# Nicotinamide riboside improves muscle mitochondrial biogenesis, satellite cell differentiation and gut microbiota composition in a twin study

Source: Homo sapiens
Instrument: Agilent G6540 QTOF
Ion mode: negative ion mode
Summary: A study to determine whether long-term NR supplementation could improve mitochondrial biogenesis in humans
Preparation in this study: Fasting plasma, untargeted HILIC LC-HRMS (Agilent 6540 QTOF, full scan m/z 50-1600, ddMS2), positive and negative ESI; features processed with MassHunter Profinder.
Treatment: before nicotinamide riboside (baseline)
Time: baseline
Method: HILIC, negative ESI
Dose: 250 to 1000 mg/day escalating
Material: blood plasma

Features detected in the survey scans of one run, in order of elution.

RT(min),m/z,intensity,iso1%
5.00,640.996,8.6e2,-
5.00,683.008,8.5e2,-
5.00,280.980,8.2e2,-
5.00,737.001,8.1e2,-
5.01,490.994,1.1e3,-
5.01,394.988,1.0e3,-
5.01,408.996,1.0e3,-
5.01,418.994,9.7e2,-
5.01,390.996,9.3e2,-
5.01,606.989,9.3e2,-
5.01,322.992,9.2e2,-
5.01,468.993,9.2e2,-
5.01,438.993,9.0e2,-
5.01,428.996,8.8e2,-
5.01,402.999,8.0e2,-
5.01,371.002,8.0e2,-
5.02,396.993,1.1e3,-
5.02,514.998,1.0e3,-
5.02,426.996,1.0e3,-
5.02,499.001,9.7e2,-
5.02,622.996,9.6e2,-
5.02,442.994,9.4e2,-
5.02,456.998,9.3e2,-
5.02,298.997,9.2e2,-
5.02,537.006,9.1e2,-
5.02,588.995,8.9e2,-
5.02,582.995,8.8e2,-
5.02,585.000,8.6e2,-
5.02,511.002,8.6e2,-
5.02,667.000,8.5e2,-
5.02,681.010,8.4e2,-
5.02,648.996,8.2e2,-
5.02,448.994,8.2e2,-
5.02,693.000,8.1e2,-
5.03,432.988,1.1e3,-
5.03,300.994,1.1e3,-
5.03,354.995,9.8e2,-
5.03,341.001,9.1e2,-
5.03,444.980,8.9e2,-
5.03,465.001,8.6e2,-
5.03,520.910,8.5e2,-
5.03,508.992,8.3e2,-
5.03,611.003,8.0e2,-
5.04,472.999,9.1e2,-
5.04,416.998,8.9e2,-
5.04,645.004,8.4e2,-
5.04,360.994,8.2e2,-
5.04,424.995,8.1e2,-
5.05,339.000,1.1e3,-
5.05,522.998,9.0e2,-
5.05,668.999,9.0e2,-
5.05,632.993,8.8e2,-
5.05,466.996,8.6e2,-
5.06,672.997,9.4e2,-
5.06,558.998,8.1e2,-
5.09,601.005,8.9e2,-
5.09,382.997,8.3e2,-
5.10,374.991,1.2e3,-
5.10,354.989,9.6e2,-
5.10,386.992,9.5e2,-
5.11,446.993,8.9e2,-
5.11,613.001,8.5e2,-
5.12,450.992,8.5e2,-
5.12,667.001,8.3e2,-
5.13,464.995,1.0e3,-
5.13,344.980,8.1e2,-
5.14,242.989,8.8e2,-
5.14,483.005,8.3e2,-
5.15,502.995,1.1e3,-
5.15,727.000,8.0e2,-
5.15,362.989,8.0e2,-
5.16,630.997,9.5e2,-
5.16,298.994,8.7e2,-
5.16,346.993,8.4e2,-
5.16,795.001,8.3e2,-
5.16,274.993,8.1e2,-
5.16,770.998,8.0e2,-
5.17,394.989,1.2e3,-
5.17,540.995,1.0e3,-
5.17,641.002,1.0e3,-
5.17,618.996,9.8e2,-
5.17,458.994,9.2e2,-
5.17,686.994,8.1e2,-
5.17,360.993,8.0e2,-
5.18,259.002,1.2e3,-
5.18,438.999,1.1e3,-
5.18,334.992,9.5e2,-
5.18,550.991,9.0e2,-
5.18,421.003,8.8e2,-
5.18,546.998,8.7e2,-
5.18,474.990,8.5e2,-
5.19,314.990,1.0e3,-
5.19,192.991,1.0e3,-
5.19,296.997,9.5e2,-
5.19,640.989,8.9e2,-
5.19,616.994,8.6e2,-
5.19,876.997,8.3e2,-
5.19,476.987,8.2e2,-
5.19,402.996,8.1e2,-
5.21,268.987,1.3e3,-
5.21,462.995,9.4e2,-
5.21,669.001,9.2e2,-
5.21,338.997,9.1e2,-
5.21,697.007,8.3e2,-
5.21,610.996,8.2e2,-
5.22,218.989,1.2e3,-
5.22,456.995,1.1e3,-
5.22,376.990,1.1e3,-
5.22,484.995,9.9e2,-
5.22,629.003,9.5e2,-
5.22,450.991,9.4e2,-
5.22,494.989,9.1e2,-
5.22,362.994,9.1e2,-
5.22,535.001,8.9e2,-
5.22,375.002,8.8e2,-
5.22,793.007,8.0e2,-
5.23,661.001,9.2e2,-
5.23,434.997,9.1e2,-
5.23,530.999,9.0e2,-
5.23,541.002,8.6e2,-
5.23,617.004,8.4e2,-
5.24,440.997,1.3e3,-
5.24,322.994,1.2e3,-
5.24,536.999,1.0e3,-
5.24,599.000,1.0e3,-
5.24,455.003,1.0e3,-
5.24,520.998,9.3e2,-
5.24,422.998,9.3e2,-
5.24,566.997,9.2e2,-
5.24,570.996,8.9e2,-
5.24,312.993,8.8e2,-
5.24,513.000,8.7e2,-
5.24,547.004,8.2e2,-
5.24,236.980,8.0e2,-
5.25,286.995,1.2e3,-
5.25,304.992,1.1e3,-
5.25,368.995,1.1e3,-
5.25,280.986,1.1e3,-
5.25,508.993,1.1e3,-
5.25,482.997,1.1e3,-
5.25,248.054,1.0e3,-
5.25,553.000,9.9e2,-
5.25,565.000,9.8e2,-
5.25,284.998,9.0e2,-
5.25,632.999,8.8e2,-
5.25,492.996,8.3e2,-
5.25,691.001,8.2e2,-
5.25,656.999,8.0e2,-
5.25,731.004,8.0e2,-
5.26,230.988,1.2e3,-
5.26,406.992,1.1e3,-
5.26,474.997,9.6e2,-
5.26,488.995,9.6e2,-
5.26,601.000,9.4e2,-
5.26,676.994,9.0e2,-
5.26,318.998,8.9e2,-
5.26,254.989,8.2e2,-
5.26,614.998,8.2e2,-
5.26,588.997,8.1e2,-
5.27,306.998,1.2e3,-
5.27,637.007,1.1e3,-
5.27,376.988,1.1e3,-
5.27,452.997,1.1e3,-
5.27,597.000,1.0e3,-
5.27,222.985,9.8e2,-
5.27,291.006,9.6e2,-
5.27,594.994,9.6e2,-
5.27,446.997,9.0e2,-
5.27,655.003,9.0e2,-
5.27,550.991,8.8e2,-
5.27,575.001,8.4e2,-
5.28,341.000,1.2e3,-
5.28,426.990,1.1e3,-
5.28,590.995,1.0e3,-
5.28,242.988,9.5e2,-
5.28,370.993,8.4e2,-
5.28,320.997,8.2e2,-
5.28,675.004,8.2e2,-
5.29,105.019,1.2e3,-
5.29,176.998,1.2e3,-
5.29,436.995,9.4e2,-
5.29,580.991,8.9e2,-
5.29,286.991,8.7e2,-
5.29,365.002,8.5e2,-
5.29,685.001,8.3e2,-
5.29,348.993,8.2e2,-
5.30,500.995,1.1e3,-
5.30,704.995,1.0e3,-
5.30,516.996,9.0e2,-
5.30,779.006,8.5e2,-
5.30,510.997,8.1e2,-
5.31,300.992,1.0e3,-
5.31,242.052,1.0e3,-
5.31,458.993,1.0e3,-
5.31,318.992,9.9e2,-
5.31,448.997,9.8e2,-
5.31,652.992,9.4e2,-
5.31,665.005,9.1e2,-
5.31,346.998,8.9e2,-
5.31,620.994,8.6e2,-
